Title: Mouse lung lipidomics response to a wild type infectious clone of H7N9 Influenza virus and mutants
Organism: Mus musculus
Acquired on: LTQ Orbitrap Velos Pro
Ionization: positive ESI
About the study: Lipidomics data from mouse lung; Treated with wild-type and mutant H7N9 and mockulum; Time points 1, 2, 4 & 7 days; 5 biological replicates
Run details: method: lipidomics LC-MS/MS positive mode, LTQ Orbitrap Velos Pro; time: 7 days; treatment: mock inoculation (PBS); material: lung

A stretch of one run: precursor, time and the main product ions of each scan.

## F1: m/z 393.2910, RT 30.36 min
**big peaks, > 50 %** 148.956	149.968	280.130	281.125
**mid-size peaks, 10–50 %** 113.101	114.083	150.954	154.925	166.969	167.970	168.974	262.113	263.048	279.118	375.263
**small peaks, ≤ 10 %** 72.085	115.157	261.167	281.834	333.235

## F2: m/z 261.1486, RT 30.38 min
**big peaks, > 50 %** 243.218
**mid-size peaks, 10–50 %** 147.116	154.997	161.167	187.190	191.110	201.043	205.146	217.258	219.171
**small peaks, ≤ 10 %** 97.099	119.025	123.123	135.070	149.148	171.142	177.223	183.141	198.194	200.074	202.073	203.151	206.098	216.102	225.189	244.132

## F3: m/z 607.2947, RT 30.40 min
**big peaks, > 50 %** 413.274
**mid-size peaks, 10–50 %** 216.944	323.189

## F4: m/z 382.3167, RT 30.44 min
**big peaks, > 50 %** 103.076	323.226
**mid-size peaks, 10–50 %** 341.237
**small peaks, ≤ 10 %** 123.116	124.044	149.942	222.150	256.954	355.257	382.322

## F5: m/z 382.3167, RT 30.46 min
**big peaks, > 50 %** 103.040
**mid-size peaks, 10–50 %** 175.116	323.212	337.213	341.292	364.281	365.363
**small peaks, ≤ 10 %** 121.104	319.362	322.226	324.125	336.275	340.271

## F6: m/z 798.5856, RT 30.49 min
**big peaks, > 50 %** 613.643	780.670
**mid-size peaks, 10–50 %** 435.351	491.140	492.297	514.384	558.330	615.710	639.511	655.661	657.607	658.734	735.552	740.741	755.599	762.542	779.863	781.582
**small peaks, ≤ 10 %** 184.096	327.229	359.250	493.274	513.734	582.789	614.572	713.154	738.534	739.401

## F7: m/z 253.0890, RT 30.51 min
**big peaks, > 50 %** 210.930	235.147
**mid-size peaks, 10–50 %** 193.047	194.962	197.132	217.207
**small peaks, ≤ 10 %** 123.045	169.064	207.119	225.174

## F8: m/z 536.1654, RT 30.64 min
**big peaks, > 50 %** 149.045	281.051	299.062
**mid-size peaks, 10–50 %** 167.055	221.085	344.977	359.029	415.037
**small peaks, ≤ 10 %** 147.066	223.064	225.043	239.095	326.965	341.018

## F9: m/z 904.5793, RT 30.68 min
**big peaks, > 50 %** 817.572	818.610	886.834	887.687
**mid-size peaks, 10–50 %** 599.357	620.243	645.806	675.464	717.317	719.487	741.725	764.401	765.551	786.936	795.703	799.767	800.600	819.676	841.859	843.362	844.805	846.322	856.652	866.120	868.591	869.452	874.735	889.276

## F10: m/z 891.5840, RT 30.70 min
**big peaks, > 50 %** 219.126	706.645	770.592	804.694	861.672	873.521
**mid-size peaks, 10–50 %** 341.133	440.278	468.261	496.350	522.456	524.326	552.368	592.377	607.402	608.625	648.560	699.496	733.497	757.650	790.573	805.617	806.332	831.684	833.539	845.693	855.819	874.617

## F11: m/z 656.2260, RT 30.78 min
**big peaks, > 50 %** 371.097
**mid-size peaks, 10–50 %** 222.997	355.022	445.143	593.179
**small peaks, ≤ 10 %** 206.958	297.036	429.099	592.522

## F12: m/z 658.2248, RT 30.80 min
**big peaks, > 50 %** 371.057	372.057	373.075	595.192
**mid-size peaks, 10–50 %** 207.053	223.046	224.095	225.040	355.020	356.031	357.045	445.216	446.121	447.101	613.404	640.543	641.499
**small peaks, ≤ 10 %** 209.023	297.025	391.113	430.996	577.520	579.100	593.949	598.546	600.387	622.403	639.860

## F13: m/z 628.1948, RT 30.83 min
**big peaks, > 50 %** 341.318
**mid-size peaks, 10–50 %** 342.361	371.083	445.311	565.570	593.371	609.925	610.621	611.500
**small peaks, ≤ 10 %** 223.112	269.307	355.270	372.117	407.439	433.204	505.382	547.132	552.496	564.839	568.687	582.921	583.559	592.529

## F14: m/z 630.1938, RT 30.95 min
**big peaks, > 50 %** 585.458	612.506	613.473
**mid-size peaks, 10–50 %** 194.997	267.213	341.360	342.378	343.372	345.411	346.355	445.244	468.362	489.437	512.003	531.435	545.086	548.173	549.529	554.583	555.647	567.574	569.929	570.757	572.416	583.476	586.335	595.262	611.446

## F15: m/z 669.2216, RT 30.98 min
**big peaks, > 50 %** 571.589	611.198
**mid-size peaks, 10–50 %** 323.297	484.488	533.499	549.369	606.525	624.564	625.469	633.254	650.817	651.630	652.902	659.775
**small peaks, ≤ 10 %** 195.042	283.268	311.270	341.289	379.383	520.214	553.414	584.478	587.470	588.728	608.609	613.414	622.681	623.517

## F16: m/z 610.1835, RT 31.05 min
**big peaks, > 50 %** 355.070
**mid-size peaks, 10–50 %** 149.045	221.084	239.095	281.052	285.010	299.062	400.985
**small peaks, ≤ 10 %** 267.000	344.977	415.037	418.996

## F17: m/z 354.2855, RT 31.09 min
**big peaks, > 50 %** 103.119	175.083
**mid-size peaks, 10–50 %** 336.377	337.262
**small peaks, ≤ 10 %** 266.973	309.259

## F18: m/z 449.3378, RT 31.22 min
**big peaks, > 50 %** 431.442
**mid-size peaks, 10–50 %** 291.291	361.314	386.293	389.401	391.323	393.279	403.365	404.323	413.387	417.381	433.250
**small peaks, ≤ 10 %** 99.063	285.050	289.154	290.061	313.363	319.300	331.258	347.381	362.254	367.156	368.254	373.662	375.419	405.362	408.079	411.734

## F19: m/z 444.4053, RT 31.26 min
**big peaks, > 50 %** 381.193	399.220	429.068
**mid-size peaks, 10–50 %** 323.255	341.017	363.251	384.287	398.412	426.332	427.288
**small peaks, ≤ 10 %** 100.131	123.094	139.062	267.125	281.124	311.141	313.130	321.230	326.999	337.112	339.263	353.261	367.178	369.141	385.256	386.297	387.169	428.060

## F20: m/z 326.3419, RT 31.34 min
**big peaks, > 50 %** 250.967
**mid-size peaks, 10–50 %** 163.091	174.999	281.087	284.203	308.267	309.250
**small peaks, ≤ 10 %** 183.044	197.049	209.137	220.228	238.187	253.120	263.026	266.319	268.339	281.869	290.207

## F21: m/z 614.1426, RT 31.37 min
**big peaks, > 50 %** 579.101	597.062
**mid-size peaks, 10–50 %** 357.055	359.193
**small peaks, ≤ 10 %** 358.150	505.254	533.486	551.429	568.925

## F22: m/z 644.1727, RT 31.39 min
**big peaks, > 50 %** 581.095
**mid-size peaks, 10–50 %** 599.259	626.585
**small peaks, ≤ 10 %** 507.118	565.159	580.387	625.679	627.533

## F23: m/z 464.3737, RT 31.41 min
**big peaks, > 50 %** 419.301	447.189
**mid-size peaks, 10–50 %** 401.378	404.385	446.403
**small peaks, ≤ 10 %** 171.166	334.282	367.250	383.269	389.031	390.284

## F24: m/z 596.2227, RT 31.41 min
**big peaks, > 50 %** 355.070
**mid-size peaks, 10–50 %** 149.045	223.063	237.080	281.051	285.008	299.062	344.977	359.030	415.037
**small peaks, ≤ 10 %** 93.085	100.112	164.133	180.108	221.086	261.315	297.082	302.110	311.297	341.017	371.102	462.921	462.940	475.820

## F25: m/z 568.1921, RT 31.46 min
**big peaks, > 50 %** 519.101
**mid-size peaks, 10–50 %** 371.114	505.469	523.517
**small peaks, ≤ 10 %** 463.296	481.323	518.461	550.409	551.266

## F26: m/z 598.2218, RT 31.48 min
**big peaks, > 50 %** 521.155
**mid-size peaks, 10–50 %** 371.094	373.087
**small peaks, ≤ 10 %** 372.087	505.119	520.008

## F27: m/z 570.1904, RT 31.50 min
**big peaks, > 50 %** 521.248
**mid-size peaks, 10–50 %** 371.217	373.165	507.468	552.503	553.440
**small peaks, ≤ 10 %** 372.173	447.207	465.354	485.094	505.261	520.619	525.405	534.441	540.280	551.617

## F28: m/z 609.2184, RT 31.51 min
**big peaks, > 50 %** 267.323	564.522	591.414
**mid-size peaks, 10–50 %** 268.310	307.284	355.060	373.392	379.059	383.232	393.257	407.224	417.304	420.298	463.306	479.381	481.523	503.858	504.471	511.346	528.576	532.116	535.329	546.432	549.482	551.306	563.509	590.587	592.486

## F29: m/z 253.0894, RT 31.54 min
**big peaks, > 50 %** 195.076	211.025	235.151
**mid-size peaks, 10–50 %** 169.054	193.081	207.153	217.184
**small peaks, ≤ 10 %** 181.168	197.187	236.248

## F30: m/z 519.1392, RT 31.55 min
**big peaks, > 50 %** 149.045	281.051	299.062
**mid-size peaks, 10–50 %** 167.056	221.084	326.966	344.979	359.029	415.035
**small peaks, ≤ 10 %** 100.053	133.043	147.064	180.849	303.275	341.023

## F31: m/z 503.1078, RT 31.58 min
**big peaks, > 50 %** 149.045	281.051	299.062
**mid-size peaks, 10–50 %** 167.055	221.084	341.018	344.977	359.029	415.037
**small peaks, ≤ 10 %** 147.066	239.095	326.966

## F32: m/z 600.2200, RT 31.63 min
**big peaks, > 50 %** 523.108
**mid-size peaks, 10–50 %** 373.074	374.158	375.085	522.195
**small peaks, ≤ 10 %** 507.175	582.441

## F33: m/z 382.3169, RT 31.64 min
**big peaks, > 50 %** 103.075
**mid-size peaks, 10–50 %** 382.314
**small peaks, ≤ 10 %** 106.024	109.102	199.053	256.865	269.230	326.011	326.921	341.728

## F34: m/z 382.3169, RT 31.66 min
**big peaks, > 50 %** 103.041	175.031
**mid-size peaks, 10–50 %** 337.199	364.314	365.298
**small peaks, ≤ 10 %** 337.888

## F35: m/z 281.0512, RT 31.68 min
**big peaks, > 50 %** 263.176
**mid-size peaks, 10–50 %** 123.123	179.188	193.093	235.230	239.084	245.237	253.108
**small peaks, ≤ 10 %** 104.985	151.137	153.057	155.118	161.097	169.094	205.155	206.220	207.110	221.092	222.967	225.223	262.318	264.131

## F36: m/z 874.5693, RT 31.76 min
**big peaks, > 50 %** 689.725
**mid-size peaks, 10–50 %** 590.255	724.296	787.600	856.639
**small peaks, ≤ 10 %** 521.673	524.381	577.510	630.431	703.043	754.724	773.651	800.728	814.736	824.716	839.547	842.492	857.597

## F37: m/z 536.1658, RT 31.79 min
**big peaks, > 50 %** 149.045	281.052	299.062
**mid-size peaks, 10–50 %** 167.056	221.084	344.977	359.029	415.037
**small peaks, ≤ 10 %** 147.066	223.064	225.043	239.095	326.966	341.018

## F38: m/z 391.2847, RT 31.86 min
**big peaks, > 50 %** 148.915	279.091
**mid-size peaks, 10–50 %** 71.092	113.046	166.952	260.951
**small peaks, ≤ 10 %** 373.295

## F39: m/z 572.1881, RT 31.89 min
**big peaks, > 50 %** 523.154	554.369
**mid-size peaks, 10–50 %** 373.140	375.198	451.265	467.140	491.530	509.328	522.039	527.376	555.464	563.780
**small peaks, ≤ 10 %** 221.215	287.265	369.399	372.146	377.376	381.218	383.267	387.308	447.323	469.482	473.571	512.219	530.290	535.795	537.436	553.410

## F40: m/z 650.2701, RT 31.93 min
**big peaks, > 50 %** 605.468	632.571
**mid-size peaks, 10–50 %** 282.203	399.164	434.422	458.429	468.559	475.496	509.581	516.530	519.259	520.337	547.498	554.988	569.580	573.355	574.638	587.567	588.406	590.446	591.687	593.560	606.440	614.386	615.526	631.763	633.489
**small peaks, ≤ 10 %** 597.615

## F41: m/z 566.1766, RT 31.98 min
**big peaks, > 50 %** 521.166	548.429
**mid-size peaks, 10–50 %** 223.050	281.049	297.109	299.147	372.083	468.454	503.407	506.477	520.217	547.703	549.420
**small peaks, ≤ 10 %** 184.062	335.207	341.226	344.358	371.080	386.204	431.178	476.326	490.168	508.075	522.859	530.565

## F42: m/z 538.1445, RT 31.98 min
**big peaks, > 50 %** 149.045	281.052	283.048	299.062	301.059	417.035
**mid-size peaks, 10–50 %** 104.107	150.045	151.041	167.055	184.073	282.051	300.062	343.012	346.976	361.026	416.037	419.854
**small peaks, ≤ 10 %** 115.071	147.066	221.086	223.079	288.731	299.235	344.976	345.978	359.023	415.036

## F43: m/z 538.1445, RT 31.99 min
**big peaks, > 50 %** 521.149
**mid-size peaks, 10–50 %** 283.014	505.132	520.462
**small peaks, ≤ 10 %** 281.030	282.120	493.475	521.832

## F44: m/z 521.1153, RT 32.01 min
**big peaks, > 50 %** 281.054	505.156
**mid-size peaks, 10–50 %** 223.009	282.008	283.031	297.124	298.979	476.425	502.484	503.304
**small peaks, ≤ 10 %** 206.993	366.444	461.406	475.361	489.145	504.279

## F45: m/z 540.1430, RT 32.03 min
**big peaks, > 50 %** 523.199
**mid-size peaks, 10–50 %** 477.345	495.460	507.262	522.337
**small peaks, ≤ 10 %** 283.106	435.418	480.399	482.296	505.510	532.026

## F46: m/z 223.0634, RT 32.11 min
**big peaks, > 50 %** 206.989
**mid-size peaks, 10–50 %** 176.998	205.179

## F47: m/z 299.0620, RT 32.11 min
**big peaks, > 50 %** 93.036	106.847	107.012	199.072	207.220	219.804	233.225

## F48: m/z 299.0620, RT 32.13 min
**big peaks, > 50 %** 281.183	283.113
**mid-size peaks, 10–50 %** 151.082	162.935	187.238	199.090	211.152	233.285	239.072	240.764	243.142	253.176	254.218	255.156	257.315	263.258	282.200
**small peaks, ≤ 10 %** 123.101	138.142	153.100	169.105	201.155	225.157	245.197	264.246	267.216	270.916	279.320

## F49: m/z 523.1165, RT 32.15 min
**big peaks, > 50 %** 280.986	282.966	505.229
**mid-size peaks, 10–50 %** 223.016	224.084	225.092	282.002	297.139	298.141	298.997	301.049	459.395	460.437	463.410	477.263	478.230	504.252
**small peaks, ≤ 10 %** 206.939	299.987	417.349	462.486	464.697	465.423	487.487	491.046	506.403	507.231

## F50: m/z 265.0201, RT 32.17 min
**big peaks, > 50 %** 247.171
**mid-size peaks, 10–50 %** 207.058	229.199	246.124
**small peaks, ≤ 10 %** 95.087	123.108	147.086	149.090	153.105	177.138	189.239	191.188	193.163	195.151	205.106	219.261	223.205	224.085	248.046

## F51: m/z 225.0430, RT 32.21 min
**big peaks, > 50 %** 207.086	209.000
**mid-size peaks, 10–50 %** 179.127	183.123
**small peaks, ≤ 10 %** 151.132	165.187	189.184	197.143	211.082
